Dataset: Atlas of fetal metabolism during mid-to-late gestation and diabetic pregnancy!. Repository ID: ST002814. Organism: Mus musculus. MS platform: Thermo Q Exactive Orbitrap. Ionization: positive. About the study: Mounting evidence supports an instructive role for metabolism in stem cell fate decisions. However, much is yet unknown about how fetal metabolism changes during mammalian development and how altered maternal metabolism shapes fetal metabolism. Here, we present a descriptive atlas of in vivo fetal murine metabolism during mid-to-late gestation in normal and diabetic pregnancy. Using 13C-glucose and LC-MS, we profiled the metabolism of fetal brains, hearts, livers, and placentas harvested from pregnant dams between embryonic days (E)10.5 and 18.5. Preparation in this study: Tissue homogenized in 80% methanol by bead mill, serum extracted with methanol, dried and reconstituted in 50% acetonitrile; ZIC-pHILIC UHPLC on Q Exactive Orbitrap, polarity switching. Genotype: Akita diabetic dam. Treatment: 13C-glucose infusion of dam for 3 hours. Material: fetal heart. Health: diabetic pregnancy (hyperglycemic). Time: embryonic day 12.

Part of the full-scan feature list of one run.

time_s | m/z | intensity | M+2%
369 | 163.092 | 7.5e4 | -
369 | 162.157 | 6.7e4 | -
369 | 157.097 | 6.0e4 | -
369 | 330.169 | 3.5e4 | -
372 | 160.125 | 2.1e5 | -
372 | 201.123 | 8.7e4 | -
372 | 130.159 | 7.1e4 | -
372 | 116.097 | 5.8e4 | -
372 | 329.004 | 3.3e4 | -
372 | 355.204 | 2.8e4 | -
372 | 141.113 | 2.1e4 | -
376 | 162.093 | 2.1e5 | -
376 | 162.102 | 2.0e5 | -
376 | 162.165 | 2.0e5 | -
376 | 364.116 | 1.7e5 | -
376 | 160.139 | 1.6e5 | -
376 | 160.148 | 1.3e5 | -
376 | 160.161 | 8.3e4 | -
376 | 160.122 | 8.1e4 | -
376 | 160.144 | 6.6e4 | -
376 | 247.128 | 6.0e4 | -
376 | 252.144 | 4.7e4 | -
376 | 213.063 | 4.5e4 | -
376 | 178.107 | 4.0e4 | -
376 | 85.028 | 3.2e4 | -
376 | 103.039 | 2.6e4 | -
379 | 161.130 | 1.3e5 | -
379 | 385.127 | 9.7e4 | -
379 | 167.154 | 7.6e4 | -
379 | 102.092 | 5.2e4 | -
379 | 386.194 | 4.5e4 | -
379 | 144.065 | 4.0e4 | -
379 | 607.193 | 3.2e4 | -
379 | 244.117 | 3.0e4 | -
382 | 199.036 | 1.5e5 | -
382 | 160.187 | 1.5e5 | -
382 | 162.276 | 7.8e4 | -
382 | 122.096 | 6.1e4 | -
382 | 181.008 | 6.0e4 | -
382 | 192.123 | 4.9e4 | -
382 | 228.123 | 4.6e4 | -
382 | 440.205 | 2.8e4 | -
386 | 269.039 | 1.8e5 | -
386 | 160.153 | 1.7e5 | -
386 | 262.128 | 1.2e5 | -
386 | 162.079 | 4.8e4 | -
386 | 480.126 | 4.7e4 | -
386 | 291.021 | 4.3e4 | -
386 | 221.018 | 4.0e4 | -
386 | 165.113 | 3.6e4 | -
389 | 212.104 | 1.5e5 | -
389 | 408.142 | 1.3e5 | -
389 | 212.177 | 1.2e5 | -
389 | 185.055 | 9.6e4 | -
389 | 160.078 | 7.4e4 | -
389 | 755.215 | 7.2e4 | -
389 | 210.076 | 6.5e4 | -
389 | 260.073 | 6.4e4 | -
389 | 342.201 | 6.1e4 | -
389 | 129.066 | 5.6e4 | -
389 | 183.043 | 5.4e4 | -
389 | 212.052 | 5.3e4 | -
389 | 144.102 | 3.8e4 | -
389 | 430.124 | 3.8e4 | -
389 | 352.101 | 3.4e4 | -
389 | 169.122 | 3.2e4 | -
389 | 112.076 | 1.9e4 | -
392 | 212.062 | 1.9e5 | -
392 | 220.081 | 1.3e5 | -
392 | 209.072 | 7.6e4 | -
392 | 313.175 | 7.2e4 | -
392 | 238.092 | 7.1e4 | -
392 | 292.035 | 6.5e4 | -
392 | 259.092 | 5.7e4 | -
392 | 206.062 | 3.8e4 | -
392 | 148.060 | 3.7e4 | -
392 | 413.096 | 3.6e4 | -
392 | 246.133 | 3.6e4 | -
392 | 212.121 | 3.3e4 | -
392 | 938.635 | 3.2e4 | -
392 | 204.086 | 3.2e4 | -
392 | 218.044 | 3.0e4 | -
392 | 390.132 | 2.8e4 | -
392 | 274.175 | 2.1e4 | -
392 | 173.081 | 2.0e4 | -
392 | 80.948 | 1.7e4 | -
392 | 152.128 | 1.5e4 | -
395 | 669.178 | 1.7e5 | 41
395 | 717.059 | 1.4e5 | -
395 | 322.106 | 1.2e5 | -
395 | 709.071 | 1.2e5 | -
395 | 256.165 | 1.1e5 | -
395 | 186.106 | 1.1e5 | -
395 | 204.117 | 8.2e4 | -
395 | 719.056 | 7.2e4 | -
395 | 289.048 | 6.3e4 | -
395 | 145.049 | 5.8e4 | -
395 | 248.112 | 5.6e4 | -
395 | 718.020 | 4.9e4 | -
395 | 716.023 | 4.7e4 | -
395 | 264.107 | 4.7e4 | -
395 | 141.999 | 4.5e4 | -
395 | 220.117 | 4.5e4 | -
395 | 190.082 | 4.1e4 | -
395 | 183.097 | 3.7e4 | -
395 | 356.090 | 3.7e4 | -
395 | 400.116 | 3.6e4 | -
395 | 158.081 | 3.4e4 | -
395 | 191.110 | 3.2e4 | -
395 | 307.059 | 3.1e4 | -
395 | 89.035 | 3.0e4 | -
395 | 201.107 | 3.0e4 | -
395 | 330.129 | 2.5e4 | -
395 | 218.102 | 2.5e4 | -
395 | 242.123 | 2.5e4 | -
395 | 193.133 | 2.4e4 | -
395 | 171.138 | 2.3e4 | -
395 | 277.089 | 2.2e4 | -
395 | 380.096 | 2.0e4 | -
395 | 222.097 | 1.7e4 | -
395 | 192.086 | 1.7e4 | -
395 | 351.157 | 1.7e4 | -
395 | 241.129 | 1.6e4 | -
395 | 118.101 | 1.5e4 | -
395 | 166.086 | 1.3e4 | -
398 | 212.129 | 2.1e5 | -
398 | 286.114 | 1.9e5 | -
398 | 189.106 | 1.8e5 | -
398 | 200.113 | 1.7e5 | -
398 | 212.058 | 1.4e5 | -
398 | 256.121 | 1.2e5 | -
398 | 261.137 | 1.2e5 | -
398 | 332.074 | 1.0e5 | -
398 | 287.134 | 9.0e4 | -
398 | 257.124 | 8.7e4 | -
398 | 212.081 | 8.1e4 | -
398 | 212.116 | 6.5e4 | -
398 | 212.072 | 6.2e4 | -
398 | 206.133 | 4.5e4 | -
398 | 543.162 | 2.5e4 | -
398 | 135.066 | 2.4e4 | -
398 | 168.069 | 2.1e4 | -
398 | 864.268 | 1.9e4 | -
398 | 380.190 | 1.8e4 | -
398 | 224.185 | 1.8e4 | -
398 | 95.061 | 1.7e4 | -
398 | 243.137 | 1.6e4 | -
402 | 574.093 | 9.1e4 | -
402 | 212.014 | 9.0e4 | -
402 | 276.096 | 8.9e4 | -
402 | 493.205 | 6.0e4 | -
402 | 212.078 | 4.8e4 | -
402 | 314.084 | 4.2e4 | -
402 | 215.066 | 4.1e4 | -
402 | 292.102 | 3.6e4 | -
402 | 464.197 | 2.0e4 | -
402 | 518.197 | 2.0e4 | -
402 | 224.055 | 1.7e4 | -
405 | 280.109 | 1.6e5 | -
405 | 120.051 | 1.5e5 | -
405 | 277.099 | 1.3e5 | 27
405 | 275.092 | 1.2e5 | -
405 | 148.097 | 1.1e5 | -
405 | 307.109 | 1.0e5 | -
405 | 208.078 | 9.5e4 | -
405 | 515.187 | 9.3e4 | -
405 | 320.073 | 6.9e4 | -
405 | 521.207 | 6.2e4 | -
405 | 204.097 | 5.4e4 | -
405 | 416.155 | 5.1e4 | -
405 | 382.199 | 4.9e4 | -
405 | 485.176 | 4.4e4 | -
405 | 221.042 | 4.4e4 | -
405 | 216.086 | 4.1e4 | -
405 | 463.194 | 3.9e4 | -
405 | 205.118 | 3.4e4 | -
405 | 302.144 | 3.2e4 | -
405 | 375.116 | 3.2e4 | -
405 | 326.094 | 3.1e4 | -
405 | 235.100 | 3.1e4 | -
405 | 309.116 | 3.1e4 | -
405 | 290.063 | 3.0e4 | -
405 | 517.193 | 2.8e4 | -
405 | 499.225 | 2.8e4 | -
405 | 209.081 | 2.6e4 | -
405 | 236.104 | 2.5e4 | -
405 | 938.301 | 2.4e4 | -
405 | 296.083 | 1.6e4 | -
405 | 244.190 | 1.3e4 | -
408 | 193.094 | 1.3e5 | -
408 | 164.029 | 1.2e5 | -
408 | 120.030 | 9.9e4 | -
408 | 120.075 | 5.5e4 | -
408 | 120.057 | 5.5e4 | -
408 | 176.128 | 5.5e4 | -
408 | 771.210 | 5.2e4 | -
408 | 246.181 | 4.8e4 | -
408 | 406.131 | 4.7e4 | -
408 | 310.112 | 4.5e4 | -
408 | 209.068 | 4.1e4 | -
408 | 278.018 | 3.5e4 | -
408 | 274.187 | 3.5e4 | -
408 | 210.085 | 2.9e4 | -
408 | 219.097 | 2.6e4 | -
408 | 260.171 | 2.4e4 | -
408 | 290.170 | 2.0e4 | -
408 | 84.045 | 2.0e4 | -
408 | 186.123 | 1.9e4 | -
411 | 276.191 | 2.3e5 | -
411 | 176.091 | 1.9e5 | -
411 | 444.150 | 1.1e5 | -
411 | 234.097 | 9.5e4 | -
411 | 358.196 | 8.8e4 | -
411 | 219.047 | 8.6e4 | -
411 | 249.037 | 8.4e4 | -
411 | 312.116 | 7.7e4 | -
411 | 142.047 | 7.5e4 | -
411 | 237.076 | 5.3e4 | -
411 | 330.138 | 4.9e4 | -
411 | 202.069 | 4.9e4 | -
411 | 240.117 | 4.7e4 | -
411 | 237.106 | 4.1e4 | -
411 | 219.026 | 3.6e4 | -
411 | 237.196 | 3.4e4 | -
411 | 142.086 | 2.7e4 | -
411 | 189.087 | 2.6e4 | -
411 | 414.139 | 2.4e4 | -
411 | 287.143 | 2.3e4 | -
411 | 174.076 | 2.1e4 | -
411 | 178.071 | 2.0e4 | -
411 | 208.089 | 1.9e4 | -
411 | 501.221 | 1.7e4 | -
414 | 120.080 | 2.0e5 | -
414 | 735.233 | 1.6e5 | -
414 | 120.100 | 1.3e5 | -
414 | 210.097 | 1.1e5 | -
414 | 146.165 | 9.6e4 | -
414 | 266.123 | 7.8e4 | -
414 | 290.153 | 7.6e4 | -
414 | 212.011 | 7.5e4 | -
414 | 401.213 | 6.7e4 | -
414 | 338.181 | 6.5e4 | -
414 | 212.108 | 6.0e4 | -
414 | 231.097 | 5.4e4 | -
414 | 294.117 | 4.9e4 | -
414 | 346.106 | 3.6e4 | -
414 | 120.084 | 3.4e4 | -
414 | 231.117 | 3.2e4 | -
414 | 190.049 | 2.8e4 | -
414 | 267.126 | 2.7e4 | -
414 | 378.080 | 2.6e4 | -
414 | 207.159 | 2.6e4 | -
414 | 251.094 | 2.5e4 | -
414 | 206.102 | 2.2e4 | -
414 | 215.102 | 2.2e4 | -
414 | 180.044 | 1.6e4 | -
418 | 495.108 | 2.1e5 | -
418 | 398.032 | 1.6e5 | -
418 | 383.086 | 8.8e4 | -
418 | 364.116 | 6.7e4 | -
418 | 223.092 | 6.4e4 | -
418 | 273.017 | 5.8e4 | -
418 | 139.018 | 5.7e4 | -
418 | 223.081 | 5.0e4 | -
418 | 360.149 | 4.4e4 | -
418 | 164.066 | 3.8e4 | -
418 | 272.143 | 3.6e4 | -
418 | 233.113 | 3.4e4 | -
418 | 268.129 | 2.0e4 | -
418 | 188.103 | 1.8e4 | -
418 | 332.184 | 1.4e4 | -
421 | 170.057 | 2.0e5 | -
421 | 280.091 | 1.9e5 | -
421 | 523.047 | 1.6e5 | -
421 | 219.133 | 9.5e4 | -
421 | 314.146 | 7.8e4 | -
421 | 332.090 | 7.6e4 | -
421 | 229.085 | 3.5e4 | -
421 | 198.123 | 3.5e4 | -
421 | 179.063 | 2.4e4 | -
424 | 257.995 | 2.2e5 | -
424 | 310.131 | 2.0e5 | -
424 | 311.135 | 1.6e5 | -
424 | 336.086 | 1.6e5 | -
424 | 247.139 | 1.5e5 | -
424 | 343.152 | 1.3e5 | -
424 | 174.087 | 1.2e5 | -
424 | 312.138 | 1.2e5 | -
424 | 751.093 | 8.7e4 | -
424 | 876.106 | 6.8e4 | -
424 | 196.060 | 5.7e4 | -
424 | 250.150 | 4.5e4 | -
424 | 146.980 | 4.1e4 | -
424 | 337.109 | 3.4e4 | -
427 | 258.140 | 2.2e5 | -
427 | 125.984 | 1.9e5 | -
427 | 126.027 | 1.9e5 | -
427 | 104.107 | 1.9e5 | -
427 | 518.091 | 1.9e5 | -
427 | 393.077 | 1.8e5 | -
427 | 469.196 | 9.7e4 | -
427 | 628.075 | 7.5e4 | -
427 | 258.440 | 7.4e4 | -
427 | 198.043 | 4.7e4 | -
427 | 318.129 | 4.2e4 | -
430 | 262.102 | 2.0e5 | -
430 | 127.019 | 1.4e5 | -
430 | 283.109 | 1.1e5 | -
430 | 98.984 | 1.0e5 | -
430 | 840.140 | 7.7e4 | -
430 | 361.086 | 7.7e4 | -
430 | 71.073 | 7.7e4 | -
430 | 86.096 | 7.2e4 | -
430 | 261.604 | 7.1e4 | -
430 | 110.007 | 7.0e4 | -
430 | 257.079 | 6.4e4 | -
430 | 965.153 | 6.0e4 | -
430 | 508.138 | 5.5e4 | -
430 | 154.044 | 5.5e4 | -
430 | 873.275 | 5.4e4 | -
433 | 125.985 | 2.2e5 | -
433 | 258.087 | 2.1e5 | -
433 | 715.126 | 2.0e5 | -
433 | 590.111 | 1.9e5 | -
433 | 258.224 | 1.7e5 | -
433 | 258.075 | 1.5e5 | -
433 | 90.065 | 1.4e5 | -
433 | 515.212 | 1.2e5 | -
433 | 126.002 | 1.1e5 | -
433 | 90.033 | 1.0e5 | -
433 | 446.157 | 8.8e4 | -
433 | 633.151 | 7.2e4 | -
433 | 131.082 | 6.5e4 | -
433 | 593.121 | 5.5e4 | -
433 | 252.033 | 4.6e4 | -
433 | 90.044 | 4.4e4 | -
436 | 126.005 | 1.4e5 | -
436 | 468.107 | 8.6e4 | -
439 | 272.079 | 1.8e5 | -
439 | 272.090 | 6.8e4 | -
439 | 249.155 | 6.7e4 | -
439 | 405.208 | 6.5e4 | -
439 | 91.052 | 6.5e4 | -
442 | 84.045 | 2.2e5 | -
442 | 151.089 | 2.1e5 | -
442 | 485.070 | 1.7e5 | -
442 | 72.056 | 1.3e5 | -
442 | 87.079 | 1.2e5 | -
442 | 278.099 | 1.0e5 | -
442 | 522.119 | 8.6e4 | -
442 | 73.790 | 7.4e4 | -
442 | 360.055 | 6.3e4 | -
442 | 274.085 | 5.0e4 | -
442 | 87.056 | 4.6e4 | -
445 | 789.128 | 1.5e5 | -
445 | 147.084 | 1.5e5 | -
445 | 217.129 | 1.0e5 | -
445 | 130.066 | 9.4e4 | -
445 | 273.082 | 6.7e4 | -
445 | 914.141 | 5.8e4 | -
445 | 353.086 | 4.6e4 | -
445 | 172.152 | 3.9e4 | -
448 | 101.071 | 2.2e5 | -
448 | 129.066 | 2.1e5 | -
448 | 171.076 | 1.4e5 | -
448 | 295.152 | 1.3e5 | -
448 | 136.061 | 9.2e4 | -
448 | 212.177 | 6.5e4 | -
448 | 669.131 | 5.9e4 | -
448 | 217.107 | 4.7e4 | -
448 | 85.048 | 4.7e4 | -
451 | 147.100 | 1.5e5 | -
451 | 132.100 | 1.3e5 | -
451 | 123.055 | 1.3e5 | -
451 | 147.066 | 1.2e5 | -
451 | 147.062 | 9.9e4 | -
451 | 92.017 | 9.7e4 | -
451 | 244.112 | 5.7e4 | -
451 | 762.244 | 5.3e4 | -
451 | 110.015 | 3.6e4 | -
451 | 269.114 | 3.1e4 | -
454 | 169.058 | 2.1e5 | -
454 | 147.052 | 1.7e5 | -
454 | 268.102 | 1.5e5 | -
454 | 559.156 | 1.3e5 | -
454 | 397.093 | 1.2e5 | -
454 | 238.092 | 9.6e4 | -
454 | 725.194 | 8.1e4 | -
454 | 434.143 | 8.0e4 | -
454 | 212.104 | 7.7e4 | -
454 | 274.122 | 7.5e4 | -
454 | 147.048 | 5.9e4 | -
454 | 269.105 | 5.6e4 | -
454 | 367.149 | 5.0e4 | -
454 | 344.148 | 3.4e4 | -
458 | 473.118 | 2.3e5 | -
458 | 149.023 | 1.8e5 | -
458 | 321.114 | 1.7e5 | -
458 | 212.058 | 1.2e5 | -
458 | 295.113 | 1.1e5 | -
